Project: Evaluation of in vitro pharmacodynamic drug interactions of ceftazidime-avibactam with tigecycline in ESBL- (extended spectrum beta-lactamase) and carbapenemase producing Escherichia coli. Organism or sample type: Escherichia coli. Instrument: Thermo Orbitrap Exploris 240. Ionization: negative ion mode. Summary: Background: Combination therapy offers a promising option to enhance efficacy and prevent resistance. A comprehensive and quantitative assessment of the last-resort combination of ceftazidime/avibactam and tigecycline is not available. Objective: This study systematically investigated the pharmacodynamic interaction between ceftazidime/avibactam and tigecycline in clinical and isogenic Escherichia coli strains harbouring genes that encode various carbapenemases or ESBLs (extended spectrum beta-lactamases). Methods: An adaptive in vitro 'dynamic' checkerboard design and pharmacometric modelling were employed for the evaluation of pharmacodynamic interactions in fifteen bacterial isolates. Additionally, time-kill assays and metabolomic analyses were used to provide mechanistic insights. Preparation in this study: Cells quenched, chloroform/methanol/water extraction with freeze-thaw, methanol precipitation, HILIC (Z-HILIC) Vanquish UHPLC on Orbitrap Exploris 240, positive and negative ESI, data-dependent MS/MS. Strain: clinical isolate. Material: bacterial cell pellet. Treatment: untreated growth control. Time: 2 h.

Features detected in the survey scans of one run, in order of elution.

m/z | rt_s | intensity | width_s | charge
132.8681 | 315 | 5.9e5 | 14 | -
395.1759 | 315 | 7.0e4 | 8 | -
179.0383 | 315 | 1.3e5 | 4 | -
270.9716 | 315 | 1.2e5 | 14 | -
379.2021 | 315 | 7.2e4 | 10 | -
61.0182 | 316 | 2.2e6 | 4 | -
295.0939 | 316 | 1.1e5 | 13 | -
225.7960 | 316 | 1.1e5 | 40 | -
137.1266 | 316 | 9.5e4 | 11 | -
176.8263 | 317 | 8.0e4 | 9 | -
73.0296 | 318 | 6.9e5 | 4 | -
164.0580 | 318 | 1.5e5 | 11 | -
156.9911 | 318 | 4.1e5 | 124 | -
61.0182 | 319 | 2.0e6 | 3 | -
68.0143 | 319 | 7.3e4 | 129 | -
73.0296 | 321 | 6.5e5 | 3 | -
106.0412 | 322 | 2.1e5 | 4 | -
136.8634 | 322 | 1.6e5 | 4 | -
61.0182 | 323 | 2.1e6 | 6 | -
195.8554 | 323 | 1.0e6 | 13 | -
73.0296 | 323 | 6.3e5 | 6 | -
156.9910 | 323 | 4.5e5 | 4 | -
179.0383 | 323 | 9.3e4 | 2 | 1
170.8335 | 324 | 1.6e6 | 16 | -
174.8292 | 324 | 2.8e5 | 36 | -
174.8274 | 324 | 1.5e5 | 36 | -
176.8263 | 324 | 9.7e4 | 7 | -
201.8484 | 325 | 2.3e5 | 32 | -
122.0249 | 325 | 7.8e4 | 15 | -
200.8505 | 326 | 6.9e4 | 14 | -
172.8322 | 326 | 2.3e5 | 35 | -
197.8523 | 328 | 1.4e6 | 3 | -
73.0296 | 328 | 6.3e5 | 3 | -
180.9238 | 328 | 2.2e5 | 17 | -
224.8713 | 328 | 9.8e4 | 26 | -
182.9217 | 328 | 7.9e4 | 18 | -
199.8513 | 328 | 2.1e5 | 27 | -
61.0182 | 329 | 2.1e6 | 2 | -
179.0383 | 329 | 9.3e4 | 6 | -
136.8634 | 330 | 1.6e5 | 6 | -
274.0933 | 330 | 7.4e4 | 9 | -
170.0920 | 330 | 1.3e6 | 3 | -
197.8524 | 331 | 1.4e6 | 17 | 1
195.8554 | 331 | 1.2e6 | 19 | -
168.8365 | 331 | 9.9e5 | 36 | -
209.9492 | 331 | 1.5e5 | 37 | -
61.0182 | 331 | 2.1e6 | 7 | -
227.1403 | 331 | 1.6e5 | 20 | -
176.8263 | 331 | 9.4e4 | 13 | -
222.8744 | 333 | 9.9e4 | 27 | -
73.0296 | 333 | 5.5e5 | 2 | -
136.8634 | 333 | 1.4e5 | 4 | -
179.0383 | 334 | 1.2e5 | 4 | -
60.0173 | 334 | 9.7e4 | 4 | -
170.0920 | 337 | 1.1e6 | 3 | -
136.1013 | 337 | 5.0e5 | 6 | -
61.0182 | 338 | 2.2e6 | 8 | -
73.0296 | 339 | 5.8e5 | 6 | -
89.0245 | 339 | 3.5e5 | 71 | -
279.1164 | 340 | 2.1e5 | 11 | 1
297.1984 | 340 | 2.0e5 | 10 | -
212.0906 | 340 | 9.8e4 | 15 | -
170.0921 | 340 | 9.9e5 | 8 | -
219.1078 | 340 | 7.6e5 | 14 | -
222.0823 | 340 | 2.4e5 | 18 | -
313.1725 | 340 | 1.3e5 | 8 | -
295.0939 | 340 | 1.1e5 | 12 | -
235.0817 | 341 | 3.3e5 | 12 | -
272.9686 | 341 | 1.8e5 | 14 | -
172.8304 | 341 | 7.5e5 | 36 | 1
343.1661 | 341 | 1.4e5 | 9 | 1
270.9716 | 341 | 1.4e5 | 15 | -
137.1082 | 341 | 1.3e5 | 6 | -
137.1263 | 341 | 9.0e4 | 6 | -
139.1089 | 341 | 8.9e4 | 8 | -
357.2075 | 341 | 8.0e4 | 9 | 1
171.8345 | 341 | 8.0e4 | 36 | -
136.1013 | 342 | 7.7e5 | 4 | -
136.1077 | 342 | 1.3e5 | 11 | 1
176.8271 | 342 | 8.5e4 | 3 | -
281.0992 | 343 | 9.4e4 | 14 | -
274.9662 | 343 | 8.6e4 | 14 | -
137.0821 | 343 | 8.4e4 | 3 | -
162.9401 | 343 | 8.2e4 | 46 | -
131.0909 | 343 | 1.6e5 | 12 | -
179.0383 | 343 | 1.1e5 | 9 | -
61.0182 | 345 | 2.1e6 | 3 | -
73.0296 | 345 | 5.3e5 | 8 | -
89.0245 | 345 | 3.5e5 | 9 | -
176.8263 | 345 | 9.0e4 | 7 | -
179.0383 | 346 | 9.8e4 | 4 | -
136.1014 | 347 | 3.1e5 | 6 | -
136.8634 | 347 | 1.6e5 | 14 | -
61.0182 | 348 | 2.0e6 | 4 | -
296.0738 | 350 | 3.3e5 | 7 | 1
89.0245 | 350 | 4.4e5 | 3 | -
269.0548 | 350 | 1.0e5 | 8 | 1
133.9919 | 350 | 7.2e4 | 21 | -
61.0182 | 351 | 2.0e6 | 3 | -
132.8680 | 351 | 7.0e5 | 34 | -
180.9238 | 352 | 2.6e5 | 19 | -
136.8634 | 352 | 1.9e5 | 8 | -
182.9216 | 352 | 1.1e5 | 11 | -
170.0920 | 352 | 9.1e5 | 8 | -
83.0252 | 352 | 3.0e5 | 39 | -
155.8744 | 352 | 7.3e4 | 46 | -
89.0245 | 353 | 5.9e5 | 3 | -
61.0182 | 353 | 2.1e6 | 6 | -
134.8663 | 354 | 2.1e5 | 23 | -
233.0781 | 354 | 1.3e5 | 8 | -
203.0828 | 354 | 8.0e4 | 11 | 1
61.0182 | 355 | 2.0e6 | 4 | -
107.0365 | 355 | 1.0e5 | 4 | -
132.0569 | 355 | 7.2e4 | 3 | -
170.0921 | 356 | 8.4e5 | 5 | -
89.0245 | 357 | 6.5e5 | 4 | -
177.0964 | 357 | 1.6e5 | 12 | -
236.1056 | 357 | 9.4e4 | 16 | -
61.0182 | 357 | 2.0e6 | 6 | -
201.0257 | 357 | 1.4e6 | 60 | -
236.9715 | 358 | 9.8e4 | 81 | -
102.0562 | 358 | 2.2e5 | 13 | -
162.0774 | 359 | 8.6e4 | 11 | -
73.0296 | 360 | 5.1e5 | 13 | -
136.8634 | 360 | 1.9e5 | 4 | -
360.1193 | 361 | 1.2e5 | 11 | -
153.0544 | 361 | 6.9e4 | 4 | -
132.8680 | 362 | 7.0e5 | 3 | -
234.9760 | 362 | 2.5e5 | 86 | -
60.0198 | 362 | 8.8e4 | 11 | -
83.0252 | 362 | 3.0e5 | 62 | -
203.0233 | 363 | 2.0e5 | 91 | -
136.8634 | 363 | 1.9e5 | 5 | -
201.0257 | 363 | 1.5e6 | 6 | -
217.0032 | 363 | 8.7e5 | 91 | -
244.9655 | 363 | 1.5e5 | 76 | 1
242.9667 | 364 | 2.3e5 | 86 | -
240.9698 | 365 | 4.0e5 | 83 | -
176.8175 | 365 | 3.3e5 | 2 | -
78.9189 | 365 | 1.3e5 | 2 | -
80.9169 | 365 | 1.3e5 | 2 | -
235.9739 | 366 | 3.3e5 | 112 | -
202.0265 | 366 | 1.7e5 | 99 | -
212.7859 | 367 | 1.1e6 | 3 | -
156.9911 | 367 | 5.7e5 | 30 | -
187.0101 | 367 | 9.5e4 | 83 | -
201.0257 | 368 | 1.5e6 | 37 | 1
176.8263 | 368 | 1.5e5 | 3 | -
61.0181 | 368 | 2.2e6 | 5 | -
260.7306 | 369 | 1.5e6 | 5 | 1
241.8024 | 369 | 9.5e5 | 6 | 1
239.8049 | 369 | 5.5e5 | 6 | -
80.9169 | 369 | 4.0e5 | 7 | -
220.7670 | 369 | 2.9e5 | 6 | -
304.6805 | 369 | 2.3e5 | 4 | -
285.7522 | 369 | 1.8e5 | 5 | -
287.7499 | 369 | 1.7e5 | 5 | -
302.6828 | 369 | 1.7e5 | 4 | -
167.8518 | 369 | 1.1e5 | 7 | -
163.8967 | 369 | 1.1e5 | 6 | -
308.6763 | 369 | 8.8e4 | 4 | -
283.7544 | 369 | 7.8e4 | 5 | -
61.0182 | 370 | 2.1e6 | 2 | -
212.7860 | 370 | 1.7e6 | 5 | -
258.7331 | 370 | 1.3e6 | 5 | -
222.7650 | 370 | 7.5e5 | 6 | -
224.7630 | 370 | 5.8e5 | 6 | -
256.7355 | 370 | 5.7e5 | 5 | -
78.9190 | 370 | 4.2e5 | 6 | -
264.7264 | 370 | 2.7e5 | 5 | -
245.7982 | 370 | 2.5e5 | 6 | -
306.6783 | 370 | 2.0e5 | 4 | -
169.8498 | 370 | 1.9e5 | 7 | -
226.7611 | 370 | 1.3e5 | 6 | -
289.7477 | 370 | 9.9e4 | 5 | -
220.7767 | 370 | 3.7e5 | 6 | -
165.8946 | 370 | 9.4e4 | 7 | -
182.8107 | 370 | 8.9e4 | 10 | -
377.8218 | 370 | 7.3e4 | 5 | -
333.8718 | 371 | 3.5e5 | 6 | -
335.8694 | 371 | 2.4e5 | 6 | -
215.7839 | 371 | 1.2e5 | 7 | -
379.8195 | 371 | 8.1e4 | 5 | -
137.1047 | 372 | 1.1e6 | 11 | -
178.8155 | 372 | 9.1e5 | 10 | -
176.8175 | 372 | 6.2e5 | 6 | -
180.8132 | 372 | 3.1e5 | 10 | -
331.8743 | 372 | 1.9e5 | 6 | -
176.8263 | 372 | 1.9e5 | 4 | -
337.8675 | 372 | 1.0e5 | 7 | -
298.0298 | 372 | 6.8e4 | 7 | -
282.0846 | 373 | 8.1e4 | 7 | -
239.0354 | 374 | 4.0e5 | 16 | -
136.8634 | 374 | 1.9e5 | 3 | -
208.9348 | 374 | 7.6e4 | 29 | -
289.9216 | 375 | 1.1e6 | 9 | 1
287.9247 | 375 | 9.4e5 | 9 | -
174.8291 | 375 | 7.9e5 | 12 | -
236.0609 | 375 | 6.0e5 | 14 | -
153.0545 | 375 | 3.9e5 | 11 | -
331.1048 | 375 | 2.9e5 | 9 | -
176.8263 | 375 | 2.9e5 | 4 | -
252.0348 | 375 | 2.5e5 | 15 | -
153.0608 | 375 | 1.6e5 | 11 | -
328.0234 | 375 | 7.6e4 | 8 | -
314.9437 | 375 | 7.2e4 | 7 | -
156.0536 | 376 | 4.8e5 | 10 | -
293.9174 | 376 | 2.1e5 | 10 | -
347.0789 | 376 | 1.8e5 | 9 | -
356.1721 | 376 | 1.6e5 | 16 | 1
255.0093 | 376 | 1.0e5 | 14 | -
105.0510 | 376 | 9.1e4 | 11 | -
134.8651 | 376 | 4.1e5 | 11 | -
162.9402 | 376 | 1.0e5 | 21 | -
198.8534 | 376 | 8.7e4 | 14 | -
346.0272 | 376 | 7.3e4 | 9 | -
391.1138 | 376 | 6.8e4 | 8 | -
132.8681 | 377 | 8.1e5 | 5 | -
89.0245 | 377 | 5.6e5 | 12 | -
136.8634 | 377 | 2.2e5 | 9 | -
296.0693 | 377 | 1.3e5 | 14 | 1
179.0383 | 377 | 1.1e5 | 37 | -
312.0470 | 377 | 9.2e4 | 15 | -
155.0572 | 377 | 8.9e4 | 12 | -
148.0440 | 378 | 1.7e5 | 11 | -
212.0165 | 378 | 1.5e5 | 14 | -
88.0405 | 378 | 1.3e5 | 9 | -
322.0775 | 378 | 7.3e4 | 7 | -
172.8323 | 378 | 4.2e5 | 15 | -
154.0619 | 378 | 8.2e4 | 7 | -
61.9894 | 378 | 7.3e4 | 4 | -
471.0588 | 378 | 7.1e4 | 6 | -
353.9679 | 379 | 4.8e5 | 6 | 1
437.2148 | 379 | 4.0e5 | 4 | 1
254.0803 | 379 | 3.2e5 | 7 | 1
303.0813 | 379 | 8.8e4 | 7 | -
351.9710 | 380 | 4.1e5 | 6 | 1
357.9634 | 380 | 1.1e5 | 6 | -
73.0296 | 380 | 5.0e5 | 12 | -
61.0182 | 383 | 2.1e6 | 4 | -
89.0245 | 383 | 7.7e5 | 4 | -
89.0245 | 385 | 7.2e5 | 2 | -
136.8634 | 386 | 1.4e5 | 6 | -
61.0184 | 386 | 2.0e6 | 2 | -
195.8554 | 387 | 2.0e6 | 11 | -
199.8494 | 387 | 5.6e5 | 21 | -
61.0182 | 388 | 2.2e6 | 4 | -
201.8484 | 388 | 4.2e5 | 21 | -
199.8513 | 388 | 3.5e5 | 23 | -
179.0383 | 388 | 1.0e5 | 4 | -
198.8534 | 389 | 1.5e5 | 18 | 1
89.0245 | 390 | 6.9e5 | 6 | 1
176.8263 | 390 | 5.3e5 | 26 | -
221.8007 | 390 | 8.6e4 | 37 | -
171.8345 | 390 | 4.1e5 | 14 | 1
137.1047 | 391 | 6.7e5 | 8 | -
61.9879 | 391 | 6.8e4 | 3 | -
175.8285 | 391 | 1.3e5 | 26 | -
195.8554 | 392 | 1.8e6 | 8 | -
73.0296 | 392 | 5.2e5 | 6 | -
156.9911 | 393 | 5.9e5 | 42 | -
171.8344 | 393 | 3.9e5 | 14 | -
141.0172 | 394 | 1.9e6 | 5 | -
223.7986 | 394 | 1.0e5 | 29 | -
160.0618 | 395 | 1.4e5 | 5 | -
61.0182 | 395 | 2.0e6 | 3 | -
73.0296 | 396 | 5.4e5 | 4 | -
136.8634 | 396 | 1.5e5 | 10 | -
179.0383 | 396 | 9.2e4 | 5 | -
132.8680 | 397 | 5.3e5 | 4 | -
61.0182 | 398 | 2.1e6 | 6 | -
190.8595 | 398 | 9.2e4 | 22 | -
134.8948 | 399 | 1.7e5 | 11 | -
89.0245 | 401 | 5.9e5 | 6 | -
73.0296 | 401 | 5.7e5 | 6 | -
136.8633 | 401 | 1.4e5 | 4 | -
121.0886 | 401 | 7.1e5 | 10 | -
132.8680 | 404 | 5.2e5 | 3 | -
116.0718 | 404 | 3.6e5 | 4 | -
155.0020 | 404 | 2.8e5 | 40 | -
288.1931 | 405 | 2.5e5 | 6 | 1
73.0296 | 405 | 6.4e5 | 4 | -
264.1486 | 405 | 1.4e5 | 6 | 1
179.0383 | 405 | 1.0e5 | 9 | -
291.1676 | 405 | 8.9e4 | 7 | 1
89.0245 | 406 | 5.7e5 | 9 | -
134.8948 | 406 | 4.4e5 | 9 | -
136.8633 | 406 | 1.5e5 | 3 | -
132.8680 | 406 | 5.2e5 | 9 | -
61.0182 | 407 | 1.9e6 | 3 | -
141.0172 | 407 | 1.5e6 | 3 | -
165.0195 | 408 | 4.9e5 | 4 | -
61.0182 | 408 | 2.0e6 | 3 | -
179.0383 | 408 | 1.0e5 | 4 | -
116.0719 | 409 | 1.5e6 | 4 | -
106.0412 | 409 | 1.6e5 | 3 | -
61.0182 | 410 | 2.0e6 | 4 | -
120.0853 | 410 | 2.6e5 | 4 | -
213.1247 | 410 | 1.2e5 | 6 | 1
61.0182 | 410 | 2.1e6 | 4 | -
171.8344 | 410 | 1.6e5 | 5 | -
73.0296 | 411 | 7.2e5 | 6 | -
121.0297 | 411 | 5.1e5 | 4 | 1
116.0719 | 411 | 2.1e6 | 3 | -
121.0920 | 411 | 6.8e4 | 3 | -
120.0853 | 412 | 3.6e5 | 3 | -
154.0578 | 412 | 3.3e5 | 3 | -
119.9472 | 413 | 1.6e5 | 27 | -
137.1047 | 414 | 4.4e5 | 9 | -
251.0595 | 414 | 7.2e4 | 18 | -
61.0181 | 415 | 2.1e6 | 5 | -
120.0853 | 415 | 4.4e5 | 4 | -
172.8323 | 415 | 2.7e5 | 15 | -
356.1721 | 415 | 1.4e5 | 17 | 1
219.0657 | 415 | 1.4e5 | 12 | -
198.0750 | 415 | 7.0e4 | 14 | -
203.0918 | 415 | 3.5e5 | 12 | -
171.8344 | 415 | 1.2e5 | 6 | -
121.0915 | 415 | 8.6e4 | 7 | -
134.8948 | 416 | 8.0e5 | 12 | -
143.0352 | 416 | 2.2e5 | 3 | -
179.0473 | 416 | 9.5e4 | 12 | -
135.8950 | 416 | 8.4e4 | 15 | -
61.0182 | 418 | 2.0e6 | 2 | -
61.0182 | 418 | 2.0e6 | 2 | -
136.8919 | 418 | 2.3e5 | 16 | -
194.9060 | 418 | 2.1e5 | 12 | -
61.0182 | 419 | 2.1e6 | 4 | -
173.8314 | 419 | 1.4e5 | 4 | -
73.0296 | 420 | 7.1e5 | 10 | -
155.0020 | 420 | 3.3e5 | 16 | -
171.0665 | 421 | 4.7e5 | 5 | 1
127.0015 | 421 | 2.1e5 | 122 | -
103.0402 | 421 | 7.0e4 | 6 | -
208.9348 | 421 | 2.3e5 | 23 | -
165.8376 | 421 | 2.1e5 | 4 | -
209.9492 | 421 | 1.9e5 | 3 | 1
163.8406 | 421 | 1.9e5 | 4 | -
179.0383 | 421 | 1.1e5 | 9 | -
190.8595 | 421 | 1.1e5 | 6 | -
167.8370 | 421 | 8.4e4 | 3 | -
286.9121 | 421 | 8.2e4 | 9 | -
116.9287 | 422 | 1.1e5 | 19 | -
167.8346 | 422 | 7.4e4 | 4 | -
141.0172 | 423 | 1.9e6 | 6 | -
134.8951 | 423 | 3.8e5 | 4 | -
158.9393 | 423 | 9.9e4 | 35 | -
114.0562 | 424 | 7.0e5 | 3 | -
137.1047 | 425 | 4.8e5 | 47 | -
187.0101 | 426 | 9.7e4 | 17 | 1
61.0182 | 426 | 2.0e6 | 8 | -
119.0730 | 426 | 1.4e6 | 5 | -
180.9238 | 426 | 9.2e4 | 52 | -
65.0146 | 427 | 1.5e5 | 84 | -
114.0562 | 428 | 1.6e6 | 3 | -
199.8514 | 429 | 1.6e5 | 17 | -
179.0383 | 429 | 1.2e5 | 11 | -
256.0678 | 429 | 7.4e4 | 11 | -
235.9738 | 431 | 4.0e5 | 17 | -
196.0593 | 431 | 1.2e5 | 11 | -
254.9368 | 431 | 6.1e5 | 10 | 1
252.9399 | 431 | 5.2e5 | 9 | -
203.0233 | 431 | 2.6e5 | 19 | -
201.0761 | 431 | 1.6e5 | 11 | -
202.0292 | 431 | 1.2e5 | 19 | -
261.0847 | 431 | 1.1e5 | 10 | -
247.9231 | 432 | 3.4e5 | 10 | -
251.9176 | 432 | 1.7e5 | 8 | 1
118.0696 | 432 | 1.3e5 | 12 | -
217.0500 | 432 | 8.5e4 | 11 | -
194.8778 | 432 | 8.2e4 | 11 | -
232.9756 | 433 | 7.7e4 | 18 | -
201.0257 | 434 | 2.0e6 | 19 | -
197.8524 | 434 | 1.1e6 | 15 | 1
156.9911 | 434 | 9.8e5 | 16 | 1
249.9200 | 434 | 4.3e5 | 9 | 1
256.9343 | 434 | 2.6e5 | 9 | 1
201.8484 | 434 | 1.9e5 | 17 | -
171.0663 | 434 | 9.6e4 | 5 | -
192.8809 | 434 | 7.6e4 | 9 | -
217.0032 | 434 | 1.1e6 | 18 | 1
116.9726 | 434 | 7.8e4 | 20 | -
171.8344 | 435 | 6.7e5 | 11 | -
173.8314 | 435 | 6.4e5 | 13 | -
89.0245 | 435 | 5.6e5 | 14 | -
234.9760 | 435 | 3.0e5 | 17 | -
242.9666 | 435 | 2.0e5 | 15 | 1
231.9787 | 435 | 7.8e4 | 17 | -
195.8554 | 436 | 8.6e5 | 15 | -
240.9698 | 436 | 3.5e5 | 17 | -
199.8493 | 436 | 2.8e5 | 15 | 1
179.0382 | 436 | 1.0e5 | 5 | -
283.0287 | 436 | 7.6e4 | 16 | -
195.8109 | 436 | 2.1e6 | 2 | -
367.8930 | 436 | 1.9e5 | 6 | -
249.9409 | 436 | 1.3e5 | 9 | -
125.9005 | 436 | 1.1e5 | 19 | -
163.8405 | 437 | 3.1e5 | 2 | -
202.0265 | 437 | 2.2e5 | 20 | -
365.8959 | 437 | 2.1e5 | 6 | -
